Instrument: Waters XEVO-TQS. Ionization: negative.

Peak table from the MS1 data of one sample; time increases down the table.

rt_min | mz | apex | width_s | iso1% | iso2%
6.17 | 114.400 | 8.1e5 | 34 | - | -
6.17 | 236.617 | 7.8e5 | 24 | - | -
6.17 | 164.593 | 7.6e5 | 29 | - | -
6.17 | 332.579 | 5.8e5 | 40 | - | -
6.17 | 283.350 | 5.5e5 | 24 | - | -
6.17 | 235.080 | 5.2e5 | 21 | - | -
6.21 | 58.442 | 1.7e6 | 18 | - | -
6.21 | 119.009 | 1.3e6 | 37 | - | -
6.21 | 116.448 | 1.3e6 | 16 | - | -
6.21 | 218.947 | 1.1e6 | 18 | - | -
6.21 | 241.034 | 1.0e6 | 24 | - | -
6.21 | 119.137 | 7.6e5 | 37 | - | -
6.21 | 118.817 | 7.3e5 | 37 | - | -
6.21 | 114.464 | 6.2e5 | 32 | - | -
6.21 | 240.714 | 5.6e5 | 37 | - | -
6.25 | 140.969 | 2.1e6 | 11 | - | -
6.25 | 249.228 | 8.8e5 | 32 | - | -
6.25 | 255.182 | 8.1e5 | 34 | - | -
6.25 | 237.001 | 7.3e5 | 16 | - | -
6.25 | 252.941 | 6.7e5 | 24 | - | -
6.30 | 217.731 | 1.8e6 | 58 | - | -
6.30 | 61.771 | 1.2e6 | 21 | - | -
6.30 | 216.322 | 1.1e6 | 37 | - | -
6.30 | 117.153 | 9.9e5 | 24 | - | -
6.30 | 248.844 | 6.8e5 | 18 | - | -
6.30 | 165.234 | 6.4e5 | 29 | - | -
6.34 | 166.706 | 2.4e6 | 26 | - | -
6.34 | 220.804 | 1.5e6 | 37 | - | -
6.34 | 132.902 | 9.6e5 | 8 | - | -
6.34 | 165.170 | 7.9e5 | 21 | - | -
6.34 | 200.765 | 6.1e5 | 24 | - | -
6.39 | 236.745 | 1.0e6 | 37 | - | -
6.39 | 141.289 | 8.7e5 | 18 | - | -
6.39 | 258.895 | 8.5e5 | 16 | - | -
6.39 | 196.668 | 8.1e5 | 40 | - | -
6.43 | 195.196 | 1.4e6 | 53 | - | -
6.43 | 238.665 | 8.5e5 | 21 | - | -
6.43 | 241.098 | 7.1e5 | 26 | - | -
6.43 | 220.676 | 7.0e5 | 24 | - | -
6.47 | 172.596 | 2.4e6 | 32 | - | -
